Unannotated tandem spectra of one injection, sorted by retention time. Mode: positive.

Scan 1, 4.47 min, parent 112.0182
52.930 : 4; 56.966 : 52; 61.040 : 19; 66.078 : 4; 68.008 : 27; 77.013 : 100; 86.019 : 32; 88.005 : 6; 88.024 : 5; 89.002 : 99; 89.023 : 5; 98.008 : 51

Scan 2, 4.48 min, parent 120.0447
96.996 : 5; 97.008 : 8; 102.092 : 100; 120.045 : 10

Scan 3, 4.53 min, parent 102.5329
56.966 : 100; 70.013 : 10; 79.018 : 39; 88.024 : 20

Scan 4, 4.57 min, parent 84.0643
56.050 : 100

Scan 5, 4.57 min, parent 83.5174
56.050 : 100; 59.392 : 48; 71.433 : 96

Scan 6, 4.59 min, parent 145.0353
60.987 : 5; 78.998 : 6; 84.960 : 3; 97.008 : 10; 104.009 : 3; 121.966 : 4; 122.019 : 100; 145.035 : 12

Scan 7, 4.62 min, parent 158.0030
56.965 : 7; 78.998 : 22; 97.008 : 71; 106.992 : 58; 112.076 : 3; 112.112 : 5; 120.024 : 9; 125.003 : 100; 130.008 : 11; 148.018 : 13

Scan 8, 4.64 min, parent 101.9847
56.966 : 100; 70.013 : 15; 79.018 : 52; 88.024 : 23

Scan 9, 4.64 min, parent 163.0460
56.966 : 3; 80.946 : 7; 84.960 : 6; 105.034 : 8; 116.966 : 13; 122.019 : 9; 129.062 : 3; 138.034 : 7; 139.982 : 28; 140.030 : 100; 163.046 : 51

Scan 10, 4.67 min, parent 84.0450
56.050 : 20; 84.045 : 100

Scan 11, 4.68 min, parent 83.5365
55.055 : 47; 56.050 : 100; 56.185 : 35

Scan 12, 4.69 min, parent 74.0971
51.096 : 1; 56.050 : 26; 57.034 : 10; 57.071 : 2; 57.997 : 1; 74.097 : 100

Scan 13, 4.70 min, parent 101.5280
56.965 : 100; 70.013 : 16; 79.018 : 48; 88.024 : 17

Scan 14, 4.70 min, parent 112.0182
56.966 : 56; 61.040 : 24; 68.008 : 43; 77.013 : 84; 84.081 : 6; 86.018 : 36; 88.005 : 8; 89.002 : 100; 98.008 : 63; 100.029 : 7

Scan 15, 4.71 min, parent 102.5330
56.966 : 100; 70.013 : 10; 79.018 : 36; 88.024 : 19

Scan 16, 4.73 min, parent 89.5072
61.029 : 23; 72.045 : 20; 72.081 : 100; 85.053 : 5

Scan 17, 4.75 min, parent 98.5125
56.966 : 100

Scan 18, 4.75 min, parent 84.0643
56.050 : 100

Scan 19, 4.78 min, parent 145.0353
60.987 : 4; 78.998 : 7; 97.008 : 11; 104.009 : 4; 121.966 : 5; 122.019 : 100; 145.035 : 12

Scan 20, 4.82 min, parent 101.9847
56.965 : 100; 70.013 : 15; 79.018 : 48; 88.024 : 20

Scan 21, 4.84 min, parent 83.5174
55.055 : 40; 56.050 : 100; 67.980 : 29

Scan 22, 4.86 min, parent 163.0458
80.945 : 6; 84.960 : 5; 103.055 : 3; 105.034 : 5; 116.966 : 12; 122.019 : 6; 131.049 : 3; 138.034 : 8; 139.982 : 22; 140.030 : 100; 163.046 : 56

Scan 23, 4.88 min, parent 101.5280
56.965 : 100; 70.013 : 15; 79.018 : 50; 88.024 : 17

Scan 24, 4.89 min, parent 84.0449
55.037 : 1; 56.050 : 21; 73.043 : 1; 84.045 : 100

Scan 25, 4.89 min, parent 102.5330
56.965 : 100; 70.013 : 12; 79.018 : 38; 88.024 : 19

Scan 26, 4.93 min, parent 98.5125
56.965 : 100

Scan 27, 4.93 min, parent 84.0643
56.050 : 100; 59.013 : 4

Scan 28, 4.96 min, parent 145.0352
60.987 : 4; 62.930 : 2; 78.998 : 7; 97.008 : 10; 104.009 : 4; 121.966 : 5; 122.019 : 100; 145.035 : 14

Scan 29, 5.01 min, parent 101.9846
56.965 : 100; 70.013 : 16; 79.018 : 45; 88.023 : 25

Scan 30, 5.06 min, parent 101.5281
56.965 : 100; 59.061 : 2; 70.013 : 15; 79.018 : 49; 88.023 : 16

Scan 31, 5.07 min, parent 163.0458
56.965 : 4; 57.071 : 4; 80.946 : 6; 84.960 : 6; 105.034 : 6; 116.966 : 11; 122.019 : 7; 129.062 : 4; 138.034 : 8; 139.982 : 22; 140.030 : 100; 156.033 : 4; 163.046 : 52

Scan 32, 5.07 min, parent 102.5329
56.965 : 100; 70.013 : 13; 79.018 : 47; 88.024 : 18

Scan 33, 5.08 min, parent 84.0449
54.923 : 1; 56.050 : 21; 84.045 : 100

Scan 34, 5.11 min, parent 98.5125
56.965 : 100

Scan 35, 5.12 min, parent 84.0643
56.050 : 100; 67.042 : 3

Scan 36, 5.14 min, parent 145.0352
60.987 : 4; 78.998 : 7; 84.960 : 2; 97.008 : 12; 104.009 : 4; 121.966 : 6; 122.019 : 100; 140.030 : 2; 145.035 : 15

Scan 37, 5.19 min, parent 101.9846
56.965 : 100; 70.013 : 11; 79.018 : 52; 88.024 : 22

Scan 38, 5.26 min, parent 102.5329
56.965 : 100; 70.013 : 10; 79.018 : 38; 88.024 : 16

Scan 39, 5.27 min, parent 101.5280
56.965 : 100; 59.061 : 3; 70.013 : 16; 79.018 : 47; 88.024 : 17

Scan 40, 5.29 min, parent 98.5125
56.965 : 100; 57.045 : 2

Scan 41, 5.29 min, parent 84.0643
56.050 : 100; 57.071 : 4

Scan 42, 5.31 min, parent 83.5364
56.050 : 100

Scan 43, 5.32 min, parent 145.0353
60.987 : 3; 62.930 : 3; 78.998 : 7; 97.008 : 11; 104.009 : 3; 121.966 : 7; 122.019 : 100; 140.030 : 3; 145.035 : 17

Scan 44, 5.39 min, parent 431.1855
56.966 : 47; 70.957 : 12; 98.976 : 24; 251.059 : 24; 267.091 : 13; 277.075 : 11; 291.126 : 24; 307.158 : 14; 334.146 : 27; 349.131 : 13; 367.142 : 100; 385.153 : 71; 390.159 : 48; 408.169 : 11

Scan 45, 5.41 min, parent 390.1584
56.966 : 69; 98.976 : 17; 211.027 : 19; 251.059 : 24; 267.089 : 19; 275.096 : 18; 291.126 : 34; 293.105 : 19; 307.158 : 18; 311.079 : 19; 321.139 : 17; 367.142 : 100; 385.153 : 73; 390.156 : 27

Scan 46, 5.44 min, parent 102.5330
56.965 : 100; 70.013 : 11; 79.018 : 41; 88.024 : 17

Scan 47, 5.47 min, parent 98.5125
56.965 : 100

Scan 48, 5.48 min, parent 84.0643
56.050 : 100

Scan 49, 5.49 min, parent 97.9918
56.965 : 100; 70.020 : 10

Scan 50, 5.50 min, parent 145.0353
60.987 : 4; 62.930 : 3; 78.998 : 6; 84.960 : 2; 97.008 : 13; 104.009 : 4; 121.966 : 7; 122.019 : 100; 140.030 : 2; 145.035 : 17

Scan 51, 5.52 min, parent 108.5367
56.965 : 14; 67.055 : 27; 81.070 : 7; 86.007 : 100

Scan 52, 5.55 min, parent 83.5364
56.050 : 100

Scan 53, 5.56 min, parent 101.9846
56.965 : 100; 70.013 : 11; 79.018 : 47; 88.023 : 26

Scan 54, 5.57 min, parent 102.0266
56.965 : 100; 70.013 : 12; 79.018 : 50; 88.024 : 27

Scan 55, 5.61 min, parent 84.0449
56.050 : 20; 84.045 : 100

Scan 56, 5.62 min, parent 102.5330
56.965 : 100; 70.013 : 8; 79.018 : 35; 88.024 : 14

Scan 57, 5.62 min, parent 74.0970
53.595 : 1; 56.050 : 17; 57.034 : 8; 57.071 : 1; 71.850 : 2; 74.097 : 100

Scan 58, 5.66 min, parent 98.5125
56.050 : 2; 56.965 : 100; 57.046 : 3

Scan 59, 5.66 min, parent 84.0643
56.050 : 100; 67.055 : 4; 73.045 : 5; 74.951 : 4

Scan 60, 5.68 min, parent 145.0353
60.987 : 3; 62.930 : 4; 78.998 : 7; 84.960 : 2; 97.008 : 13; 104.009 : 4; 120.024 : 2; 121.966 : 9; 122.019 : 100; 140.029 : 2; 145.035 : 20

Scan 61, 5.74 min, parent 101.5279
56.965 : 100; 59.061 : 3; 70.013 : 14; 79.018 : 47; 88.023 : 16

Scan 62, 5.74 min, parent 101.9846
56.965 : 100; 70.013 : 14; 79.018 : 49; 88.024 : 26

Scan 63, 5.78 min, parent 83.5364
56.050 : 100; 64.781 : 40; 71.188 : 46; 71.191 : 78; 79.344 : 39

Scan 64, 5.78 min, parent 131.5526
60.987 : 3; 69.070 : 4; 78.998 : 7; 80.993 : 4; 86.097 : 43; 97.008 : 11; 99.004 : 50; 104.009 : 3; 122.019 : 100

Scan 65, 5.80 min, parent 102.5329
56.965 : 100; 70.013 : 12; 79.018 : 44; 88.023 : 16

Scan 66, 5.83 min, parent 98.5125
56.965 : 100

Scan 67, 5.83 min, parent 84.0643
56.050 : 100; 73.013 : 6

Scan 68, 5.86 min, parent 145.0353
60.987 : 3; 62.930 : 4; 78.998 : 6; 84.960 : 2; 97.008 : 12; 104.009 : 4; 121.966 : 11; 122.019 : 100; 140.030 : 3; 145.035 : 19

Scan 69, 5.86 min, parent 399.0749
56.965 : 26; 84.960 : 11; 95.049 : 4; 105.034 : 75; 149.060 : 63; 179.001 : 16; 197.012 : 93; 202.018 : 3; 215.022 : 26; 220.029 : 13; 267.053 : 13; 285.065 : 3; 371.079 : 20; 399.074 : 100

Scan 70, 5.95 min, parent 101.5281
56.965 : 100; 59.061 : 4; 70.013 : 14; 79.018 : 45; 88.023 : 16

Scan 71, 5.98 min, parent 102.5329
56.965 : 100; 70.013 : 13; 79.018 : 39; 88.024 : 13

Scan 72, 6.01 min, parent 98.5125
56.965 : 100; 57.045 : 4; 70.066 : 2

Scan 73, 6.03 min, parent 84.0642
56.050 : 100; 62.087 : 4

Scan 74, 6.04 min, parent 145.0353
60.987 : 3; 62.930 : 7; 78.997 : 5; 84.960 : 3; 97.008 : 13; 104.009 : 3; 121.966 : 14; 122.019 : 100; 140.030 : 2; 145.035 : 21

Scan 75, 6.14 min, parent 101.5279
56.965 : 100; 59.061 : 4; 70.013 : 14; 79.018 : 46; 88.024 : 17

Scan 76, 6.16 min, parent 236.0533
56.965 : 7; 57.071 : 1; 84.960 : 14; 143.900 : 2; 212.946 : 3; 212.964 : 2; 230.956 : 2; 236.052 : 100

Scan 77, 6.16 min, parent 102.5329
56.965 : 100; 70.013 : 9; 70.101 : 13; 79.018 : 33; 88.023 : 19

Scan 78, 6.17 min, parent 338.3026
56.966 : 1; 58.961 : 1; 134.985 : 1; 175.837 : 1; 223.036 : 1; 223.901 : 1; 314.881 : 1; 338.302 : 100

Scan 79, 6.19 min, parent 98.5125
56.965 : 100

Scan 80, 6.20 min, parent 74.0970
56.050 : 17; 57.034 : 7; 57.071 : 1; 62.891 : 1; 71.734 : 1; 74.097 : 100

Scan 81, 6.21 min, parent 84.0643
56.050 : 100; 68.028 : 5; 71.983 : 5

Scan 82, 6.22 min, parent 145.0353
60.987 : 4; 62.930 : 7; 78.998 : 6; 84.960 : 3; 97.008 : 14; 103.956 : 2; 104.009 : 4; 120.024 : 3; 121.966 : 18; 122.019 : 100; 140.029 : 3; 145.035 : 22

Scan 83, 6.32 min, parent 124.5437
83.061 : 100; 84.045 : 13; 84.056 : 21; 107.061 : 27

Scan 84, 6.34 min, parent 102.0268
56.965 : 100; 70.013 : 13; 79.018 : 44; 88.024 : 23

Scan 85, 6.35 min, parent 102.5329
56.965 : 100; 70.013 : 14; 79.018 : 35; 88.024 : 24; 97.029 : 2

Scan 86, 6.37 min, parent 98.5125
56.965 : 100; 57.045 : 4

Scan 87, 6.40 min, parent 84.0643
56.050 : 100; 57.071 : 6; 60.942 : 5

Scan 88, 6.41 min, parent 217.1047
56.965 : 34; 70.990 : 5; 136.082 : 4; 150.098 : 5; 162.033 : 31; 164.096 : 18; 171.038 : 73; 173.101 : 21; 180.043 : 12; 182.107 : 8; 185.049 : 24; 194.054 : 32; 196.116 : 4; 217.105 : 100

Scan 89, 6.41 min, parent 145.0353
60.987 : 3; 62.930 : 13; 78.998 : 7; 84.960 : 3; 97.008 : 14; 103.956 : 3; 104.009 : 4; 120.024 : 3; 121.966 : 24; 122.019 : 100; 140.030 : 3; 145.035 : 23

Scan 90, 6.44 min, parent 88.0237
70.036 : 52; 70.066 : 100; 71.013 : 13; 71.050 : 8; 88.022 : 9

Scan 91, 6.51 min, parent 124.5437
83.061 : 100; 84.045 : 15; 84.056 : 22; 107.061 : 31

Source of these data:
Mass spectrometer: Q Exactive Plus
Preparation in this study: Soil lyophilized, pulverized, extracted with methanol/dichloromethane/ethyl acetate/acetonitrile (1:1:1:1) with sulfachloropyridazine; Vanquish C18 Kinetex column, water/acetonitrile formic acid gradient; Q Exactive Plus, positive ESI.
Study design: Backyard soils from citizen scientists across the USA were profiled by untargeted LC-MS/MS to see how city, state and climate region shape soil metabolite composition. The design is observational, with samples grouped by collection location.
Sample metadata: method: C18 reverse phase, positive mode, Q Exactive Plus; extract: methanol/dichloromethane/ethyl acetate/acetonitrile 1:1:1:1; state: FL; setting: city: Saint Petersburg; material: backyard soil
Dataset: Universtiy of Oklahoma USA soils 2019
MassIVE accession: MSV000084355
